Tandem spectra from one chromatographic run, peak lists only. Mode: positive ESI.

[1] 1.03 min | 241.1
[163.0] 100
[181.0] 34
[182.0] 11
[173.1] 8
[175.0] 8
[199.0] 8
[164.0] 7
[206.9] 7
[209.1] 7
[112.9] 7
[163.0] 7
[150.0] 6
[74.8] 6
[51.4] 6
[241.0] 6
[135.9] 5
[227.4] 5
[174.9] 5
[194.0] 5

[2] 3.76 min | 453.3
[453.2] 100
[386.3] 7
[311.0] 7
[153.9] 6
[239.2] 6
[319.1] 5
[297.9] 5
[341.2] 5
[315.2] 5
[391.3] 5
[349.1] 5
[176.0] 4
[274.9] 4
[326.8] 4
[296.9] 4
[351.9] 4

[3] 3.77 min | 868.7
[453.2] 100
[454.2] 26
[455.2] 23
[437.2] 6
[544.2] 5
[795.7] 5
[226.9] 4
[456.2] 4
[783.4] 4
[261.5] 4
[517.0] 4
[780.8] 4
[528.8] 4
[320.8] 4
[630.8] 4
[765.2] 4
[459.8] 4
[776.8] 3
[432.6] 3
[441.3] 3
[458.0] 3
[624.8] 3

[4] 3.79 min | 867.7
[453.2] 100
[454.2] 44
[455.2] 11
[456.2] 6
[437.2] 5
[636.8] 5
[301.2] 4
[368.4] 4
[733.8] 4
[438.2] 3
[456.2] 3
[389.2] 3
[568.9] 3
[730.9] 3
[358.9] 3
[449.7] 3
[772.8] 3

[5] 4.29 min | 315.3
[315.2] 100
[315.1] 14
[315.2] 14
[281.1] 11
[275.2] 10
[240.1] 9
[236.0] 9
[313.0] 9
[108.0] 9
[232.9] 8
[299.1] 8
[140.7] 8
[257.1] 8
[181.0] 8
[237.0] 8
[257.0] 8
[259.1] 8
[221.0] 7
[236.2] 7
[259.0] 7
[267.0] 7
[291.9] 7

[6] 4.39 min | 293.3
[293.2] 100
[160.1] 65
[273.2] 38
[293.2] 27
[226.9] 25
[159.0] 17
[161.1] 17
[291.2] 14
[252.6] 12
[136.0] 12
[269.1] 12
[140.1] 11
[207.1] 10
[212.2] 10
[158.1] 10
[293.3] 10
[142.1] 9
[159.1] 9
[217.0] 9
[223.0] 9
[234.1] 9
[235.0] 9

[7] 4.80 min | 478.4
[478.2] 100
[283.2] 4
[405.4] 3
[267.0] 3
[341.2] 3
[232.9] 3
[339.9] 3
[264.9] 3
[256.3] 3
[292.9] 3
[419.9] 3
[375.9] 2
[450.2] 2
[234.8] 2
[429.9] 2
[183.9] 2
[321.9] 2
[432.5] 2
[443.3] 2
[442.2] 2

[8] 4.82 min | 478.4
[478.2] 100
[478.1] 1
[401.2] 1
[383.8] 1
[410.3] 1
[217.1] 1
[476.2] 1

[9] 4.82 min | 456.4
[424.2] 100
[426.2] 71
[425.2] 41
[456.3] 34
[183.0] 21
[200.0] 18
[218.1] 13
[427.2] 13
[155.0] 12
[406.2] 12
[332.2] 11
[146.1] 10
[154.0] 10
[109.0] 9
[185.0] 9
[129.0] 9
[224.2] 9
[136.1] 9
[145.0] 9
[164.1] 9
[388.2] 9
[370.2] 8

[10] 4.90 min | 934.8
[478.2] 100
[480.2] 37
[479.2] 30
[481.2] 14
[874.7] 5
[226.9] 5
[521.8] 5
[862.8] 5
[534.7] 4
[247.2] 4
[482.3] 4
[850.3] 4
[320.7] 4
[700.9] 4
[846.7] 4
[435.1] 4
[303.5] 3
[500.8] 3
[878.5] 3
[350.9] 3
[640.9] 3

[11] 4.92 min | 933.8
[478.2] 100
[479.2] 52
[480.2] 48
[481.2] 26
[479.3] 9
[763.2] 5
[711.0] 5
[204.5] 5
[827.7] 5
[618.3] 5
[789.2] 5
[473.9] 4
[528.0] 4
[809.8] 4
[842.7] 4
[640.1] 4
[323.1] 4
[584.8] 4
[634.2] 4
[428.9] 4
[860.7] 4
[269.0] 4

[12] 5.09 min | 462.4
[462.2] 100
[256.0] 6
[360.9] 4
[110.6] 4
[379.1] 3
[123.0] 3
[383.2] 3
[443.1] 3
[134.0] 3
[220.0] 3
[398.9] 3
[243.0] 3
[257.9] 3
[308.1] 3
[319.2] 3
[427.2] 3
[462.1] 3
[434.0] 2
[460.2] 2
[377.2] 2
[401.9] 2

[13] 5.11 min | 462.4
[462.2] 100
[462.3] 4
[329.2] 2
[273.0] 2
[381.5] 2
[135.0] 2
[358.8] 2
[306.0] 2
[277.4] 2
[343.2] 2
[436.0] 2
[320.9] 1
[273.9] 1
[412.2] 1
[456.8] 1
[264.9] 1
[354.0] 1
[385.2] 1
[443.8] 1
[391.3] 1
[327.2] 1
[377.0] 1

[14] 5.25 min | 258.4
[258.3] 100
[256.3] 11
[133.0] 7
[219.1] 6
[195.2] 5
[152.9] 5
[146.1] 5
[256.3] 5
[202.7] 5
[245.0] 5
[150.9] 5
[158.9] 5
[180.0] 4
[99.3] 4
[258.1] 4
[107.1] 4
[114.1] 4
[240.3] 4
[214.9] 4
[164.3] 4
[116.0] 4
[135.0] 4

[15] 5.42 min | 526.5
[526.3] 100
[451.3] 15
[189.1] 10
[211.1] 8
[335.2] 7
[526.5] 7
[174.0] 7
[365.0] 7
[405.1] 6
[377.2] 6
[405.9] 6
[168.1] 6
[333.1] 6
[385.2] 6
[449.2] 6
[175.1] 6
[226.9] 6
[309.1] 6
[422.9] 6
[441.3] 6
[195.0] 6
[500.9] 6

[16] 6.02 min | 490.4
[490.3] 100
[153.0] 6
[261.2] 6
[425.1] 6
[382.2] 6
[444.2] 6
[487.3] 6
[270.9] 6
[323.2] 6
[424.2] 6
[221.9] 5
[294.1] 5
[300.9] 5
[356.9] 5
[446.9] 5
[200.9] 5
[283.0] 5
[487.3] 5
[365.1] 5
[386.9] 5
[284.0] 5
[289.2] 5

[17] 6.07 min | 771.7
[771.5] 100
[227.0] 12
[716.8] 7
[637.7] 7
[685.4] 6
[545.3] 6
[675.3] 6
[133.1] 6
[47.2] 6
[708.8] 6
[377.2] 6
[407.0] 6
[496.0] 6
[243.9] 5
[269.0] 5
[692.9] 5
[315.9] 5
[405.8] 5
[626.8] 5
[159.0] 5
[557.0] 5
[259.1] 5

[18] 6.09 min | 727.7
[727.5] 100
[287.7] 9
[647.8] 8
[216.9] 7
[430.9] 7
[435.5] 6
[146.1] 6
[626.2] 6
[642.7] 6
[475.2] 5
[131.1] 5
[426.2] 5
[597.1] 5
[688.4] 5
[277.0] 5
[652.2] 5
[681.8] 5
[243.9] 5
[486.9] 5
[505.0] 5
[673.8] 5
[505.8] 5

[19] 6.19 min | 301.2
[301.1] 100
[299.2] 13
[260.3] 11
[290.0] 10
[289.9] 10
[230.1] 10
[220.9] 9
[227.1] 9
[197.2] 8
[154.1] 8
[301.2] 8
[259.9] 8
[163.0] 7
[299.1] 7
[160.0] 7
[172.0] 7
[292.4] 7
[299.2] 7
[213.1] 7
[258.3] 7
[164.0] 6
[166.0] 6

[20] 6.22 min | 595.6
[595.4] 100
[185.4] 8
[227.1] 7
[171.1] 6
[460.7] 6
[405.0] 6
[515.2] 6
[226.9] 6
[486.4] 6
[155.1] 5
[317.2] 5
[371.9] 5
[595.8] 5
[133.1] 5
[317.9] 5
[375.2] 5
[421.2] 5
[280.9] 5
[328.9] 5
[347.2] 5
[349.2] 5
[188.1] 5

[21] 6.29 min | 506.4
[506.3] 100
[192.1] 8
[164.1] 7
[165.1] 3
[434.2] 3
[436.3] 2
[428.3] 2
[448.3] 2
[248.1] 2
[243.1] 2
[94.8] 2
[216.1] 2
[172.1] 1
[288.9] 1
[371.8] 1
[435.2] 1
[448.4] 1
[506.7] 1
[210.1] 1
[132.6] 1
[311.7] 1
[442.3] 1

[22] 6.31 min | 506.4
[506.3] 100
[164.1] 5
[192.1] 5
[398.3] 2
[506.2] 2
[193.1] 2
[434.2] 2
[436.2] 2
[215.1] 1
[133.1] 1
[294.5] 1
[425.5] 1
[336.9] 1
[385.2] 1
[426.3] 1
[442.1] 1
[323.5] 1
[372.9] 1
[135.1] 1
[435.2] 1
[133.1] 1
[361.5] 1

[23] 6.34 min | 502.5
[192.1] 100
[164.1] 50
[166.1] 46
[288.2] 35
[430.8] 31
[156.1] 31
[359.2] 31
[364.2] 29
[486.3] 28
[435.2] 27
[164.1] 27
[434.1] 27
[480.8] 27
[412.9] 26
[229.1] 26
[307.9] 26
[398.3] 25
[97.1] 23
[142.1] 23
[351.1] 23
[427.3] 23
[426.3] 22

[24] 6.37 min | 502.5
[502.4] 100
[175.0] 87
[133.1] 75
[486.4] 71
[387.2] 69
[485.3] 68
[58.0] 66
[247.2] 66
[359.2] 66
[165.1] 63
[218.0] 63
[349.0] 57
[433.2] 57
[500.2] 57
[107.1] 56
[353.1] 56
[441.3] 54
[228.6] 51
[265.8] 44
[434.2] 38

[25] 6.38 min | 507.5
[507.3] 100
[507.3] 16
[507.8] 4
[421.2] 3
[192.1] 3
[226.9] 3
[366.1] 3
[422.2] 3
[166.1] 3
[505.4] 3
[417.9] 2
[429.1] 2
[156.1] 2
[171.1] 2
[164.1] 2
[242.9] 2
[259.1] 2
[135.1] 2
[174.8] 2
[270.0] 2
[401.3] 2
[161.1] 2

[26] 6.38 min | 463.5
[463.3] 100
[377.2] 10
[285.0] 7
[425.6] 7
[270.9] 7
[332.8] 7
[166.1] 7
[394.2] 7
[381.9] 6
[127.0] 6
[463.8] 6
[220.9] 6
[419.2] 6
[460.2] 6
[274.0] 6
[340.9] 5
[396.3] 5
[387.2] 5
[313.2] 5
[391.2] 5
[112.0] 5
[199.1] 5

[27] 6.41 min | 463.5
[463.3] 100
[463.8] 4
[463.2] 4
[258.0] 3
[130.0] 3
[289.2] 3
[399.8] 3
[155.1] 2
[199.1] 2
[171.1] 2
[185.0] 2
[146.1] 2
[398.9] 2
[127.0] 2
[326.9] 2
[385.2] 2
[405.2] 2
[133.0] 2
[205.1] 2
[276.2] 2
[323.2] 2
[425.2] 2

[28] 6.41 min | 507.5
[507.3] 100
[507.3] 9
[419.8] 7
[507.8] 6
[437.2] 6
[381.2] 6
[507.2] 6
[155.1] 6
[179.1] 6
[217.1] 6
[96.2] 6
[507.8] 6
[162.0] 5
[188.1] 5
[76.1] 5
[133.0] 5
[142.1] 5
[395.8] 5
[331.7] 5
[161.1] 5
[164.1] 5
[183.1] 5

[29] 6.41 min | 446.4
[446.2] 100
[249.1] 7
[214.9] 6
[188.9] 5
[197.2] 5
[101.0] 5
[444.3] 5
[386.1] 5
[441.3] 4
[162.1] 4
[399.2] 4

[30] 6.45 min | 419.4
[419.3] 100
[419.2] 10
[419.7] 6
[188.1] 4
[135.4] 3
[362.9] 3
[293.1] 3
[333.2] 3
[99.9] 3
[135.0] 3
[365.3] 3
[380.0] 3
[406.9] 3
[371.2] 2
[254.1] 2
[337.9] 2
[350.9] 2
[227.1] 2
[349.2] 2
[358.9] 2
[183.1] 2
[356.9] 2

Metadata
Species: Cyanobacteria
MS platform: maXis
Preparation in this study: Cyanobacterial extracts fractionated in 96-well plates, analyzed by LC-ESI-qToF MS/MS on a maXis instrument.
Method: LC-ESI-qToF MS/MS, maXis
Project: Cyanobacteria
